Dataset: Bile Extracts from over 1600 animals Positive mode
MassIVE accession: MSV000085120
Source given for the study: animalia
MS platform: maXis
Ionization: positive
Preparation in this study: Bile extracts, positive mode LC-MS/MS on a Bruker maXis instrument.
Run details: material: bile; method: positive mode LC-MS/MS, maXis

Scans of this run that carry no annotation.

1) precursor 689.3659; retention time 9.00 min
# m/z	norm. int.
184.074	1.00
313.180	0.48
553.389	0.26
226.952	0.11
554.399	0.07
216.923	0.06
314.188	0.05
158.967	0.05
185.080	0.05

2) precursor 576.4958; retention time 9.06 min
# m/z	norm. int.
576.498	1.00
135.004	0.10
216.927	0.05
105.000	0.05
200.958	0.05
177.012	0.03
371.159	0.03
288.022	0.03
379.303	0.03
255.118	0.03

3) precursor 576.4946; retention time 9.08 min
# m/z	norm. int.
576.495	1.00
135.003	0.09
107.095	0.04
346.788	0.04
210.915	0.04
291.205	0.04
239.003	0.04

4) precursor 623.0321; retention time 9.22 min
# m/z	norm. int.
540.006	1.00
623.035	0.80
477.993	0.47
558.011	0.33
393.961	0.29
455.992	0.28
476.006	0.21
331.953	0.21
353.955	0.16
289.940	0.13

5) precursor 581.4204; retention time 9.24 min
# m/z	norm. int.
313.176	1.00
341.210	0.78
581.423	0.61
314.174	0.20
342.213	0.13
263.204	0.12
313.105	0.11
164.917	0.07
291.217	0.07
142.938	0.07

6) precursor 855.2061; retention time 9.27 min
# m/z	norm. int.
855.203	1.00
226.954	0.06
299.066	0.04
359.027	0.03
356.074	0.02
355.079	0.02
853.701	0.02
357.070	0.02
166.924	0.02
357.042	0.02

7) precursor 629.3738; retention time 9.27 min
# m/z	norm. int.
629.366	1.00
226.953	0.13
560.255	0.11
375.240	0.10
218.899	0.09
627.465	0.08
320.222	0.08
561.261	0.08
158.969	0.08
627.604	0.07

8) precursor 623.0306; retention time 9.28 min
# m/z	norm. int.
540.003	1.00
623.036	0.88
477.991	0.32
393.974	0.30
558.015	0.27
541.012	0.25
226.948	0.24
475.988	0.19
415.978	0.17
216.920	0.17

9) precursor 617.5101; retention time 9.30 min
# m/z	norm. int.
617.511	1.00
615.482	0.05
540.004	0.04
216.924	0.04
615.548	0.03
158.975	0.03
126.073	0.02
135.004	0.02
475.983	0.02
614.524	0.02

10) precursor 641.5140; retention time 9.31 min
# m/z	norm. int.
641.514	1.00
439.348	0.08
150.058	0.08
200.954	0.07
158.968	0.07
576.485	0.07
232.916	0.05
236.963	0.05
639.452	0.05
184.876	0.05

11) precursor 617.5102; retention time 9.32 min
# m/z	norm. int.
617.513	1.00
216.924	0.04
413.335	0.04
614.468	0.04
184.888	0.03
615.504	0.03
391.972	0.03
540.010	0.03
416.001	0.02
558.012	0.02

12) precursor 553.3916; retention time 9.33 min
# m/z	norm. int.
313.180	1.00
550.630	0.75
551.628	0.51
553.391	0.27
314.176	0.21
550.576	0.19
452.374	0.11
216.924	0.09
551.559	0.08
550.421	0.07

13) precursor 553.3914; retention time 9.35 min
# m/z	norm. int.
313.178	1.00
550.628	0.61
551.624	0.24
314.185	0.21
553.396	0.21
216.922	0.16
315.181	0.09
550.525	0.08
313.122	0.07
296.331	0.07

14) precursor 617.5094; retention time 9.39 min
# m/z	norm. int.
615.494	1.00
617.510	0.81
226.954	0.09
216.917	0.08
560.499	0.08
614.526	0.07
615.359	0.07
614.480	0.07
107.964	0.06
158.967	0.06

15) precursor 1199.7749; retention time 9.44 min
# m/z	norm. int.
1199.777	1.00
1197.795	0.07
1197.693	0.04
729.292	0.02
216.926	0.02
921.555	0.02
125.097	0.02

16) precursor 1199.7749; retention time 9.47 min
# m/z	norm. int.
1199.778	1.00
362.927	0.03
732.430	0.03
1197.767	0.02
1197.707	0.02
563.211	0.02
564.102	0.02
1050.014	0.02

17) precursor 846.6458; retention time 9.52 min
# m/z	norm. int.
846.641	1.00
200.948	0.22
226.947	0.17
158.960	0.06
216.926	0.06
336.919	0.05
228.959	0.04
311.897	0.04
684.553	0.04
125.003	0.04

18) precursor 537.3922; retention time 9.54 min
# m/z	norm. int.
537.390	1.00
200.951	0.11
369.197	0.04
264.273	0.04
264.242	0.03
206.902	0.03
311.291	0.03
358.225	0.03
162.052	0.02
256.255	0.02

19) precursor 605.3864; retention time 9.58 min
# m/z	norm. int.
537.392	1.00
538.394	0.35
539.398	0.11
539.364	0.06
200.943	0.05

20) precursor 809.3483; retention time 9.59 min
# m/z	norm. int.
226.953	1.00
158.967	0.58
537.393	0.43
538.388	0.14
539.384	0.08
294.933	0.06

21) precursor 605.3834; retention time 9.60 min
# m/z	norm. int.
537.389	1.00
538.389	0.36
539.400	0.13
200.947	0.05
158.968	0.04
540.385	0.04

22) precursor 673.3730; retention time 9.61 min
# m/z	norm. int.
537.394	1.00
538.404	0.27
538.380	0.21
539.404	0.11
200.958	0.09
538.303	0.04

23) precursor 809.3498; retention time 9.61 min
# m/z	norm. int.
226.952	1.00
158.967	0.53
537.394	0.50
538.397	0.19
184.079	0.15
538.365	0.08
539.399	0.07
537.296	0.05
539.350	0.05
184.887	0.05

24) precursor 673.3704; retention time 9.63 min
# m/z	norm. int.
537.391	1.00
538.406	0.26
539.370	0.11
200.955	0.10
539.407	0.10
226.950	0.06
135.009	0.05
540.387	0.05
336.918	0.05
200.913	0.04

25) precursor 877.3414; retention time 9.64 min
# m/z	norm. int.
226.955	1.00
158.965	0.75
537.403	0.32
200.963	0.13
365.145	0.12
538.388	0.11
336.932	0.08
218.924	0.07
200.945	0.07
537.293	0.06

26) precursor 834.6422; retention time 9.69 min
# m/z	norm. int.
834.644	1.00
226.953	0.77
158.959	0.13
362.919	0.12
200.956	0.10
294.936	0.08
832.676	0.08
831.675	0.08
831.596	0.07
218.924	0.07

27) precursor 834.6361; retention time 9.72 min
# m/z	norm. int.
834.645	1.00
226.952	0.81
158.967	0.15
430.907	0.12
362.923	0.12
294.932	0.09
537.388	0.08
200.954	0.08
252.875	0.07
830.642	0.07

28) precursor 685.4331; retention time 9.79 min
# m/z	norm. int.
685.432	1.00

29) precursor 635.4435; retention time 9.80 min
# m/z	norm. int.
635.438	1.00
226.954	0.56
158.964	0.31
243.134	0.26
620.421	0.14
228.119	0.08
621.419	0.07
264.266	0.06
244.132	0.06
298.000	0.05

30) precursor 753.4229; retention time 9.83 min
# m/z	norm. int.
685.431	1.00
686.439	0.42
687.442	0.14
686.346	0.06
685.270	0.06
226.948	0.05
216.926	0.05

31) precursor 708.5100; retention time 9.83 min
# m/z	norm. int.
495.262	1.00
551.324	0.92
607.386	0.85
663.453	0.37
496.252	0.30
552.326	0.29
664.454	0.28
439.203	0.22
495.208	0.22
608.384	0.17

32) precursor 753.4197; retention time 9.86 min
# m/z	norm. int.
685.434	1.00
686.443	0.49
226.954	0.18
685.361	0.17
615.502	0.13
687.443	0.11
216.920	0.09
158.964	0.06
685.234	0.05
551.311	0.05

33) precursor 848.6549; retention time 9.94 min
# m/z	norm. int.
848.663	1.00
226.947	0.26
158.966	0.10
185.115	0.09
176.075	0.08
200.948	0.07
216.913	0.07
270.980	0.05
273.063	0.05
362.889	0.05

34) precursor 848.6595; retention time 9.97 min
# m/z	norm. int.
848.658	1.00
226.954	0.17
200.951	0.11
158.966	0.09
135.008	0.04
846.604	0.04
505.150	0.03
313.016	0.03
448.950	0.03
845.704	0.03

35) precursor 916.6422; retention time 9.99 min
# m/z	norm. int.
848.659	1.00
849.664	0.52
226.952	0.28
256.264	0.19
850.642	0.18
200.953	0.09
270.983	0.08
216.921	0.08
847.657	0.05
436.913	0.05

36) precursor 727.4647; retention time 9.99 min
# m/z	norm. int.
685.434	1.00
686.438	0.40
687.438	0.11
727.471	0.05
685.286	0.04

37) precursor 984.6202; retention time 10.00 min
# m/z	norm. int.
848.660	1.00
849.668	0.57
226.950	0.27
849.592	0.17
848.506	0.14
200.956	0.13
850.646	0.12
158.962	0.11
216.919	0.08
851.685	0.06

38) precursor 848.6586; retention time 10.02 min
# m/z	norm. int.
848.659	1.00
226.951	0.06
200.953	0.04
216.923	0.02
158.971	0.02
306.879	0.02
336.925	0.01
670.448	0.01
575.865	0.01
158.016	0.01

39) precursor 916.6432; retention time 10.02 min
# m/z	norm. int.
848.658	1.00
849.662	0.51
226.954	0.20
850.660	0.15
256.260	0.09
158.966	0.06
871.645	0.06
871.610	0.05
216.931	0.04

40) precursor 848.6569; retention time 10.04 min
# m/z	norm. int.
848.657	1.00
226.954	0.05
294.940	0.02
135.003	0.02
200.952	0.02
132.983	0.02
216.917	0.01
711.518	0.01
474.948	0.01
284.912	0.01

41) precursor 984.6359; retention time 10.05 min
# m/z	norm. int.
848.655	1.00
849.661	0.70
226.951	0.22
850.627	0.16
216.926	0.08
848.445	0.08
362.903	0.07
200.956	0.07
851.675	0.06
311.935	0.06

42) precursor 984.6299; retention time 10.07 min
# m/z	norm. int.
848.660	1.00
849.668	0.58
226.953	0.21
850.644	0.13
200.955	0.08
216.932	0.07
135.002	0.06
870.681	0.06
851.662	0.05
850.597	0.05

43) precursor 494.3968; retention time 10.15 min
# m/z	norm. int.
494.394	1.00
466.393	0.03
224.895	0.03
162.038	0.03
267.059	0.02
135.000	0.02
154.979	0.02
158.939	0.02
188.907	0.02

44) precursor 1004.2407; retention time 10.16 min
# m/z	norm. int.
1004.238	1.00
226.954	0.66
362.923	0.27
430.919	0.16
158.967	0.14
371.102	0.11
357.067	0.11
294.934	0.09
355.075	0.08
404.915	0.08

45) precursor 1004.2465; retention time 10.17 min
# m/z	norm. int.
1004.250	1.00
226.950	0.61
430.910	0.15
158.970	0.15
301.054	0.12
372.102	0.10
362.934	0.09
359.019	0.08
356.063	0.08
357.070	0.08

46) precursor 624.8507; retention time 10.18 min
# m/z	norm. int.
622.029	1.00
226.950	0.27
540.007	0.22
158.966	0.20
216.924	0.19
623.026	0.18
621.894	0.08
455.986	0.06
331.948	0.06
245.902	0.05

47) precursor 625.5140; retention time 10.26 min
# m/z	norm. int.
625.513	1.00
622.028	0.49
226.951	0.48
216.921	0.35
158.966	0.34
623.039	0.14
539.971	0.13
540.012	0.12
218.919	0.11
340.358	0.10

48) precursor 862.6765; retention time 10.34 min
# m/z	norm. int.
862.674	1.00
226.950	0.43
270.971	0.15
200.949	0.13
420.885	0.11
158.946	0.09
135.003	0.08
106.966	0.08
216.910	0.08
336.926	0.08

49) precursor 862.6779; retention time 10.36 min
# m/z	norm. int.
862.674	1.00
226.946	0.28
158.966	0.19
200.955	0.15
216.926	0.13
217.011	0.08
107.974	0.06
420.878	0.05
430.908	0.05
456.874	0.05

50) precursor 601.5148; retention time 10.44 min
# m/z	norm. int.
601.515	1.00
226.955	0.30
158.966	0.23
441.768	0.10
190.925	0.09
135.006	0.09
200.946	0.07
227.958	0.05
362.911	0.05
187.982	0.05

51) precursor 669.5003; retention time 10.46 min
# m/z	norm. int.
601.518	1.00
602.528	0.35
226.950	0.18
601.424	0.11
603.521	0.11
601.341	0.08
158.967	0.08
200.957	0.05

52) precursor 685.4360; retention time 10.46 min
# m/z	norm. int.
685.436	1.00
483.008	0.14
226.952	0.11
276.956	0.10
218.925	0.07
683.625	0.07
225.046	0.06
150.044	0.06
441.210	0.06
142.930	0.05

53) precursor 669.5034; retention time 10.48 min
# m/z	norm. int.
601.515	1.00
602.516	0.45
226.951	0.12
603.511	0.08
158.971	0.06
325.212	0.06
602.437	0.05
604.526	0.04

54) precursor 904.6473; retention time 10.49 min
# m/z	norm. int.
226.952	1.00
836.661	0.76
837.646	0.39
698.514	0.31
430.907	0.21
158.968	0.18
834.684	0.18
838.665	0.16
362.928	0.16
294.936	0.14

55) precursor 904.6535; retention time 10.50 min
# m/z	norm. int.
836.655	1.00
226.953	0.89
837.663	0.41
699.516	0.30
698.507	0.26
362.925	0.23
836.573	0.20
834.672	0.19
835.671	0.17
294.935	0.17

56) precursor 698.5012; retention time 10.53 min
# m/z	norm. int.
226.951	1.00
382.294	0.38
698.502	0.36
357.272	0.21
158.964	0.20
627.520	0.16
382.241	0.08
628.438	0.08
218.919	0.08
364.220	0.07

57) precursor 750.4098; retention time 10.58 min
# m/z	norm. int.
709.381	1.00
711.385	0.44
710.391	0.41
712.386	0.15
226.953	0.11
710.325	0.10
709.221	0.06
713.386	0.05
710.272	0.05
750.415	0.05

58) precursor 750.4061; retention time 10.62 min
# m/z	norm. int.
709.383	1.00
710.376	0.53
711.380	0.46
712.388	0.12
710.312	0.11
226.944	0.09
158.964	0.09
712.272	0.08
135.006	0.07
709.248	0.07

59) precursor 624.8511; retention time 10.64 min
# m/z	norm. int.
622.032	1.00
226.949	0.38
540.010	0.14
623.031	0.13
216.919	0.10
158.961	0.09
558.027	0.07
413.957	0.07
477.989	0.07
340.354	0.06

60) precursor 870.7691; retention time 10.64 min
# m/z	norm. int.
226.952	1.00
158.962	0.22
200.952	0.13
362.910	0.10
868.682	0.10
216.924	0.09
184.977	0.07
668.590	0.06
294.940	0.06
270.988	0.05
